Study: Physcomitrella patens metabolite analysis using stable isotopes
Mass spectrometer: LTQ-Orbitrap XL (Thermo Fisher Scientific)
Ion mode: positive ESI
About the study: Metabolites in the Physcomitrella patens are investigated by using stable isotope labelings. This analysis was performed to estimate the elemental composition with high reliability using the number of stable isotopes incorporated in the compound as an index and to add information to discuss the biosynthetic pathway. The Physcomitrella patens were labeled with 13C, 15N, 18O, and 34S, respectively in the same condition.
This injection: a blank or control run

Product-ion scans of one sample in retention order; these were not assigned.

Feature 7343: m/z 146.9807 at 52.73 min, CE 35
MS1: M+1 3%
105.911 100
119.092 3

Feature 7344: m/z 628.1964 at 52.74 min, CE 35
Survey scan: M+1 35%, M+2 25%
207.168 10
223.127 48
267.227 14
352.255 10
355.200 27
371.049 100
374.381 14
375.095 25
375.920 11
399.199 10
415.019 12
445.225 41
462.694 13
564.287 20
569.574 12
578.245 10
579.251 10
582.259 12
591.621 14
592.687 100
609.342 62
610.620 14

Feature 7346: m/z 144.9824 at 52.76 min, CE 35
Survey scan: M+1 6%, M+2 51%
99.961 1
103.899 100
105.012 2

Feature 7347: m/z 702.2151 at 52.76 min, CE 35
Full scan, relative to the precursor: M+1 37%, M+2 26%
223.180 13
281.251 19
297.076 10
313.998 9
314.899 9
341.143 22
355.177 37
370.930 57
429.061 91
431.501 13
444.824 100
447.349 11
627.573 9
641.370 12
643.665 12
655.669 10
656.573 12
665.997 42
666.667 73
670.470 11
683.613 53
684.564 18

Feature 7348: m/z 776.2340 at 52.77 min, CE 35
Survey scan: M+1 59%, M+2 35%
251.251 15
265.051 11
267.112 13
281.255 100
325.230 14
341.315 11
355.224 16
370.927 57
388.818 11
429.062 86
445.047 34
502.940 90
518.977 25
617.603 12
715.396 10
716.493 19
718.011 11
740.035 34
740.663 89
757.118 12
758.204 27
759.526 28

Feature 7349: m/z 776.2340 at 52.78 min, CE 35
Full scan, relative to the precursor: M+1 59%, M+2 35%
267.199 17
281.110 58
282.117 32
342.098 23
356.181 26
370.993 57
371.996 50
429.028 58
430.165 68
444.984 49
446.102 23
502.832 27
503.895 45
519.798 27
589.524 24
714.094 21
717.292 28
731.366 20
741.070 86
741.826 100
758.540 39
759.547 32

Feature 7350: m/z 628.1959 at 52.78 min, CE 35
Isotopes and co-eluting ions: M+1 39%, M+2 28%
207.163 21
223.117 44
266.954 14
355.047 43
370.978 100
374.312 13
375.296 22
415.292 22
444.957 57
528.384 18
560.736 12
564.311 40
571.326 12
578.362 24
581.437 13
582.381 24
592.001 14
592.851 47
597.110 16
609.127 30
610.174 51
611.294 22

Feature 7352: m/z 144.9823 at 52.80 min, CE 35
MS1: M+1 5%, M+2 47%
100.028 2
103.899 100
104.897 2

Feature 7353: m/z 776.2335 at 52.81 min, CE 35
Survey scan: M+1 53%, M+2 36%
281.081 79
296.862 18
341.058 15
355.144 24
371.095 30
415.282 9
428.966 46
444.905 33
502.433 18
503.090 75
518.861 23
553.923 9
645.190 9
687.449 12
708.431 10
715.267 15
730.129 13
740.302 100
741.056 9
757.692 19
758.481 16
759.560 14

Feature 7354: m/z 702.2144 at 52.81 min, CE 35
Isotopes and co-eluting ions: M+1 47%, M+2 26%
207.146 8
222.995 15
267.069 6
281.237 15
297.072 18
314.766 10
325.296 9
341.178 24
355.020 31
370.955 49
429.169 83
445.031 100
503.268 8
518.927 8
635.382 6
638.488 8
642.501 11
643.646 13
665.509 18
666.577 93
683.676 32
685.275 13

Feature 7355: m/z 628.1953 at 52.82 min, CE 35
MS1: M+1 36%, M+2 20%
207.110 20
223.138 48
267.098 24
355.131 79
367.193 16
370.993 100
375.334 40
393.322 17
415.360 23
445.030 54
547.299 14
561.273 22
564.246 45
569.265 24
578.525 15
579.256 21
582.301 35
592.226 21
593.029 59
609.354 57
610.322 55
611.321 20

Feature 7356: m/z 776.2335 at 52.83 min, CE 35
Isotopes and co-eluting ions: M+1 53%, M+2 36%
281.035 31
282.195 17
296.780 9
298.093 12
341.228 14
341.982 11
356.222 9
371.828 24
429.060 17
430.080 18
445.867 17
502.937 12
504.003 38
520.082 13
597.487 9
677.679 9
687.479 14
691.112 10
717.711 8
731.471 9
741.607 100
760.529 13

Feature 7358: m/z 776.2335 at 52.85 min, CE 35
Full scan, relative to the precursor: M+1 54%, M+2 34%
249.091 8
251.140 7
267.072 20
281.109 76
297.025 17
341.142 17
355.140 34
370.932 55
388.722 11
429.014 59
444.899 54
446.092 7
502.902 100
503.996 17
518.864 28
739.932 50
740.673 88
741.587 18
756.661 6
757.415 7
758.366 22
759.476 11

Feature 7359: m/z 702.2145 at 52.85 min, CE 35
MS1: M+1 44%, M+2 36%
223.266 7
249.138 6
267.052 8
281.095 17
296.815 16
298.764 6
341.164 12
355.142 27
370.989 37
427.105 6
428.963 100
433.468 6
444.872 84
639.564 7
641.617 9
652.198 7
655.860 6
656.648 15
665.610 21
666.428 71
683.272 40
684.705 9

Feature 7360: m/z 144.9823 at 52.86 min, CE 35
103.904 100

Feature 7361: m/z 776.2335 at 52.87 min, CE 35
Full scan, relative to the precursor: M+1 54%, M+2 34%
265.089 14
281.111 49
282.113 34
298.322 20
355.139 18
356.131 16
370.968 22
372.006 34
429.156 36
430.050 22
445.029 15
445.877 35
503.052 58
503.947 53
519.740 22
689.616 15
717.787 15
719.402 15
731.242 14
740.536 26
741.556 100
758.782 16

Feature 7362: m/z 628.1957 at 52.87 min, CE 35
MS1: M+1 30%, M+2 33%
207.223 13
223.194 39
355.201 28
370.982 100
375.266 11
392.799 14
394.119 10
415.335 9
440.923 8
444.949 23
547.657 10
561.580 11
578.455 33
579.427 9
581.497 8
583.602 10
591.675 9
592.684 55
595.152 10
596.352 10
609.400 18
610.260 24

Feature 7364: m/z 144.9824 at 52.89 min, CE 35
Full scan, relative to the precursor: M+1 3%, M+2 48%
99.980 2
103.957 100
104.857 2

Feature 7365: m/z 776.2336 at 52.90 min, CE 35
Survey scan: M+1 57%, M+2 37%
251.197 12
265.134 8
267.005 36
281.054 76
296.948 15
313.292 8
325.093 11
341.018 24
355.169 26
371.021 45
388.357 13
429.046 71
444.956 40
502.912 91
519.066 21
715.569 13
729.534 8
739.564 58
740.524 100
757.523 34
758.994 20
759.686 46

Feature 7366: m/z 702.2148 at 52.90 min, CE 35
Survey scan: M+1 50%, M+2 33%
207.136 11
223.032 14
266.951 19
281.295 19
297.031 18
340.849 15
355.064 34
358.680 8
371.094 62
383.212 8
429.013 82
444.834 100
455.904 7
634.241 9
641.108 8
643.429 9
652.381 9
655.832 10
665.285 15
666.610 88
683.335 39
684.263 18

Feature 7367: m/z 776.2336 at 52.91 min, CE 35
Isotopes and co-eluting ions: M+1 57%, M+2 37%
281.048 47
282.086 40
298.068 14
355.156 31
356.236 23
371.004 44
372.119 15
393.307 13
429.014 39
430.127 39
444.921 16
445.919 17
502.857 67
503.884 43
519.740 28
731.212 20
740.958 62
741.643 100
745.291 13
758.964 62
760.109 14
760.726 15

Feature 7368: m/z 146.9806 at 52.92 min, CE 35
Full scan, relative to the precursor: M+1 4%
105.926 100
119.206 2

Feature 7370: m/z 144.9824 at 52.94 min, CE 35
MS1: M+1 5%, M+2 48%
99.988 2
103.904 100
104.980 3

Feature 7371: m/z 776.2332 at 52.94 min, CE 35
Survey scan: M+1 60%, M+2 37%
250.978 12
266.997 9
281.205 100
297.275 15
341.085 26
355.223 38
370.988 61
388.764 12
429.000 56
445.057 45
502.993 89
518.949 21
548.302 9
592.924 12
603.709 8
685.451 9
716.368 9
739.745 28
740.575 82
757.755 26
758.699 8
759.526 19

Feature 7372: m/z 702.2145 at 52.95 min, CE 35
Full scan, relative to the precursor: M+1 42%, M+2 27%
223.098 14
267.209 11
297.033 11
314.386 6
340.979 12
355.154 26
370.962 39
429.122 80
431.027 6
444.913 49
518.611 14
578.721 7
587.578 7
638.119 5
641.529 10
643.973 8
650.397 8
657.008 6
666.435 100
683.319 31
684.405 28
685.239 8

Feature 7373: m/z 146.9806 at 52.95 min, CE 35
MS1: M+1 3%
105.935 100
119.096 2
123.961 1

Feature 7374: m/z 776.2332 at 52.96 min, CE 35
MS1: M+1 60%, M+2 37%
268.208 19
281.185 80
282.097 35
341.045 18
355.178 36
356.107 43
371.053 41
429.026 36
430.088 64
444.753 20
502.808 40
503.969 100
519.579 37
537.144 23
591.285 19
646.721 19
719.203 23
740.746 84
741.623 88
758.539 44
759.627 20
760.527 33

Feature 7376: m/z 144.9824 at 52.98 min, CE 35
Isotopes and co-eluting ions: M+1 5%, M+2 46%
100.088 3
103.994 100
105.011 2

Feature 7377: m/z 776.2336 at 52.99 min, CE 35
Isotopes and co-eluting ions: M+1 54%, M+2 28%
265.098 12
267.042 12
281.024 100
297.058 13
341.070 25
355.134 41
370.984 36
428.971 90
444.958 72
503.060 96
518.915 35
687.494 13
712.460 12
715.600 15
717.037 21
729.588 15
739.841 70
740.551 95
756.896 16
757.581 31
758.804 35
759.521 17

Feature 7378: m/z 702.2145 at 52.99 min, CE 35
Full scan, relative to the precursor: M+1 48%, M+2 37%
267.056 18
281.176 25
296.898 11
341.183 24
354.979 24
371.083 73
428.279 10
429.111 90
439.079 13
444.887 100
518.860 14
571.275 12
603.286 15
639.666 11
641.705 18
642.629 11
643.582 13
652.244 13
666.026 48
666.812 64
683.285 35
684.354 19

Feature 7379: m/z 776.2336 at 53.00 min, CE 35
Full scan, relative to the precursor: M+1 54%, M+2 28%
267.180 12
268.213 14
281.051 51
297.048 24
341.121 13
355.419 20
370.859 15
372.063 27
429.073 28
430.153 15
445.536 29
502.892 41
503.892 51
645.312 16
690.166 14
713.621 25
727.091 27
730.909 17
740.359 15
741.457 100
758.775 17
759.469 21

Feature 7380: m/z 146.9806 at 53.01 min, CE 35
105.940 100
118.975 4

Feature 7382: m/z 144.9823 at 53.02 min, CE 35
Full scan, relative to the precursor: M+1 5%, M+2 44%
99.957 1
103.890 100
105.025 3

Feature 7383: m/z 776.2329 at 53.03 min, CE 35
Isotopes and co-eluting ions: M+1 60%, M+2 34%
267.033 10
281.146 89
297.024 27
341.157 29
355.241 36
358.267 8
371.190 20
428.951 49
445.055 52
461.383 9
503.006 67
518.824 12
519.581 12
521.507 9
547.414 10
613.187 9
711.704 8
717.426 8
729.945 12
740.392 100
757.291 35
759.356 21

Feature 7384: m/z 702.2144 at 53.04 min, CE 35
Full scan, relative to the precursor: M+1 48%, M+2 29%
223.019 23
267.073 22
281.163 27
297.038 22
340.951 26
355.110 38
371.034 56
429.068 92
445.023 100
502.935 13
571.673 12
613.474 14
639.472 10
642.052 14
643.531 12
655.462 9
656.318 11
665.802 19
666.624 86
683.327 46
684.460 22
685.352 13

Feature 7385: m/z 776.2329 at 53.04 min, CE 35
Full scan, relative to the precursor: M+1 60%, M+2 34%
281.302 48
282.171 27
296.993 11
347.267 14
372.001 16
388.815 16
430.315 12
445.284 26
446.296 16
503.367 54
504.246 33
522.080 13
567.360 11
618.618 10
717.453 37
719.632 13
731.396 15
733.251 16
741.189 100
741.878 40
759.091 26
760.320 39

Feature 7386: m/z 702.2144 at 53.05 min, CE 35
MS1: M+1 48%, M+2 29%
281.303 14
325.357 11
355.083 28
356.000 18
370.921 25
371.880 13
421.398 14
429.022 60
429.986 94
445.064 30
445.993 58
447.194 15
520.000 11
614.511 17
639.065 15
641.638 13
642.682 13
657.517 25
667.184 100
667.983 30
684.702 38
685.637 31

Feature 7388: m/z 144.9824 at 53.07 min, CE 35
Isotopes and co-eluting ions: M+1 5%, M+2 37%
100.056 1
103.962 100
105.035 2

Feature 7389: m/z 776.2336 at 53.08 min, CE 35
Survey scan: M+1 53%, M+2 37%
223.101 10
267.194 10
281.120 61
296.996 13
341.098 35
355.004 19
370.897 26
429.077 49
444.949 52
502.778 72
518.989 34
573.966 8
688.332 12
715.225 11
716.400 9
717.642 10
730.091 10
739.191 9
740.385 100
757.653 19
758.600 15
759.550 22

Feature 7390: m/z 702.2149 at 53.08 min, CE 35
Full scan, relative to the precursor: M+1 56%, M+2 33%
223.057 7
267.118 9
281.146 27
341.050 15
355.081 32
370.984 52
428.906 80
445.039 100
475.236 11
503.616 6
518.772 13
587.161 6
613.464 13
641.586 7
643.477 16
655.694 11
657.290 6
665.982 41
666.729 50
683.258 43
683.997 15
684.815 15

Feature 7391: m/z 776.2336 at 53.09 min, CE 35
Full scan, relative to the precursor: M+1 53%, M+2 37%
251.313 22
266.027 24
281.052 32
282.088 78
297.191 18
341.097 18
355.085 33
388.690 23
429.151 23
430.135 59
446.040 19
502.596 36
504.057 49
519.827 21
646.320 24
688.493 24
689.674 23
717.544 55
741.121 100
741.905 55
758.745 20
759.700 47

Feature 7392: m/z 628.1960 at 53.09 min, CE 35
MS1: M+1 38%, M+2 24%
191.031 9
207.057 15
223.211 24
267.045 10
297.048 12
355.154 27
370.932 100
374.263 14
375.174 22
377.352 8
391.288 12
423.264 8
445.126 27
495.494 10
547.046 8
565.464 9
579.160 11
583.583 20
592.613 45
608.824 12
610.015 34
611.013 33

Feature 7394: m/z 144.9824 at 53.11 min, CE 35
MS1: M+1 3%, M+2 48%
99.993 2
103.925 100
104.901 2

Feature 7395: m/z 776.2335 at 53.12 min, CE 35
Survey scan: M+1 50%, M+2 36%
281.145 66
297.035 14
321.161 8
341.100 8
355.079 34
370.922 42
429.105 41
445.083 33
502.925 52
519.040 29
547.458 7
618.531 8
627.553 7
629.509 8
656.370 9
687.505 14
716.066 10
726.547 8
729.608 13
740.455 100
757.551 18
759.624 13

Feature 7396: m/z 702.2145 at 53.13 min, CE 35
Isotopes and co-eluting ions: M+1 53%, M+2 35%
223.059 10
267.007 11
281.044 13
297.129 15
341.094 9
355.199 37
371.004 34
428.988 100
444.881 76
518.692 11
638.648 11
641.494 8
643.664 11
652.180 6
655.373 10
656.230 7
657.546 8
665.455 12
666.465 59
670.408 6
683.919 16
684.813 11

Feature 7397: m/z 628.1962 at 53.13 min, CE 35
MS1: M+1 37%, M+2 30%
207.211 11
223.121 26
251.133 16
355.199 17
370.883 100
375.231 20
397.362 9
415.333 18
445.042 43
532.920 13
564.296 16
565.319 19
569.115 19
579.271 13
582.161 11
583.136 16
591.762 13
592.577 53
595.920 12
609.341 45
610.230 18
611.206 27

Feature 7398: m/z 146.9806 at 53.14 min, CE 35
105.891 100
119.171 1

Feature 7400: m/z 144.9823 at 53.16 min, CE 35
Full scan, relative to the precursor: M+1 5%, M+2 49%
100.014 2
103.884 100
105.028 2

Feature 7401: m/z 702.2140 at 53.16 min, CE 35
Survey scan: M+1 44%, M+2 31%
207.061 12
281.178 15
340.977 17
355.130 37
371.143 28
422.857 7
429.029 98
444.939 100
491.481 7
502.658 8
518.783 12
549.197 6
638.178 8
640.547 9
643.348 18
644.543 6
656.989 13
657.692 8
665.714 23
666.635 53
683.584 24
684.491 10

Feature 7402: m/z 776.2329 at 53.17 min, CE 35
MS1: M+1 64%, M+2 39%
267.125 16
281.124 84
296.854 13
298.988 14
341.203 17
355.241 21
370.917 46
429.081 65
444.931 32
502.828 81
518.689 24
519.579 11
588.746 11
712.321 16
715.673 17
729.495 15
739.904 33
740.508 100
741.192 16
757.474 27
758.368 12
759.430 22

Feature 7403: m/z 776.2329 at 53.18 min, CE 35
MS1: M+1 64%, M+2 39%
281.042 55
282.165 20
355.344 30
356.294 17
370.846 26
371.958 32
429.938 37
502.719 32
503.918 39
675.669 17
681.350 13
689.061 21
689.744 17
703.585 14
717.505 15
731.529 23
733.246 17
740.722 38
741.598 100
758.682 30
759.655 34
760.778 31

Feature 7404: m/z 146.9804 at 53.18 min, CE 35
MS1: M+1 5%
105.934 100

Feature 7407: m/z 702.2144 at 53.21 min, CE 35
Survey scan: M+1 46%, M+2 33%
223.007 16
249.057 8
266.986 23
281.084 23
296.955 18
314.750 11
341.144 19
355.168 43
371.114 66
429.003 72
445.003 100
518.739 9
545.232 7
613.435 9
642.601 10
643.826 17
666.367 63
667.069 7
682.795 11
683.469 26
684.246 18
685.099 7

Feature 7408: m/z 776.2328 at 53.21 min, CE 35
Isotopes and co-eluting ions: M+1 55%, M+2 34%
264.861 17
267.230 28
281.260 62
297.022 20
341.134 19
355.071 53
370.873 52
429.142 36
444.811 38
502.274 16
502.979 82
603.638 23
716.545 23
717.599 16
729.329 26
739.577 16
740.417 100
742.349 20
757.157 18
757.909 19
758.767 25
759.497 21

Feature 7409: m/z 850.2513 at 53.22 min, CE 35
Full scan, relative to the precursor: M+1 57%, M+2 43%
267.091 20
281.146 28
291.331 7
325.226 12
327.130 8
355.039 100
371.065 12
429.091 37
444.889 35
495.535 23
502.730 22
519.576 8
553.055 7
592.509 8
666.783 7
677.364 8
691.639 12
719.315 7
789.338 10
814.405 76
823.588 11
831.692 30

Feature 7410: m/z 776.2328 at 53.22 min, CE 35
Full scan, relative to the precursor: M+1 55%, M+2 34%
281.110 26
282.220 18
341.027 18
356.281 38
371.015 23
372.056 37
429.097 26
430.123 21
470.911 27
503.024 36
503.965 42
527.459 20
631.719 17
713.352 17
716.367 26
717.196 25
718.095 23
730.970 26
740.917 58
741.578 100
746.144 25
758.855 37

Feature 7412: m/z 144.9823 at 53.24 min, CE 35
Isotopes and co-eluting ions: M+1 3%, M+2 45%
100.043 1
103.889 100
104.997 2

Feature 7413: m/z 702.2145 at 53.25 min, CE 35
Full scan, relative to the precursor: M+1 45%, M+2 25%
206.980 9
223.064 17
267.074 8
281.155 15
297.031 12
321.662 8
341.167 17
355.106 43
370.987 31
429.028 70
444.953 100
587.721 12
623.486 7
639.368 8
641.717 28
642.751 6
655.563 12
656.904 7
666.048 24
666.801 56
683.365 31
684.460 8

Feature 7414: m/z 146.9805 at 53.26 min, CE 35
105.944 100
119.111 3

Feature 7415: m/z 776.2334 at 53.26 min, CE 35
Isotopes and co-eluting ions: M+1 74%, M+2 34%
266.973 18
281.134 85
296.991 17
327.215 18
341.299 13
354.935 39
370.860 46
429.210 46
445.009 25
502.987 100
518.704 23
533.528 19
534.527 13
543.603 16
715.586 59
729.479 17
731.371 16
740.107 68
740.839 68
757.527 32
758.724 39
760.634 14

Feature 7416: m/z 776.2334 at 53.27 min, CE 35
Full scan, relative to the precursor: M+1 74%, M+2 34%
265.093 14
281.133 38
282.050 31
296.868 18
371.022 22
371.957 35
415.775 18
429.206 18
430.141 24
503.003 35
503.887 44
549.483 13
589.275 24
603.716 24
709.422 19
719.459 32
732.787 14
741.318 100
742.097 20
745.373 53
758.831 52
759.676 46

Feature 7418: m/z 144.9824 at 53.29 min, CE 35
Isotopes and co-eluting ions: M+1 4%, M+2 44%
100.045 2
103.952 100
105.004 3

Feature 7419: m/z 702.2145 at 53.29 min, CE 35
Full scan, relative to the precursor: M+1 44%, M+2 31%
207.155 9
223.033 13
267.225 10
281.160 12
341.098 16
355.128 24
370.984 46
429.097 100
445.041 98
503.167 11
518.912 9
613.627 10
616.147 10
619.895 13
641.480 20
643.257 8
651.973 13
657.463 9
665.504 16
666.561 76
683.573 52
684.385 20
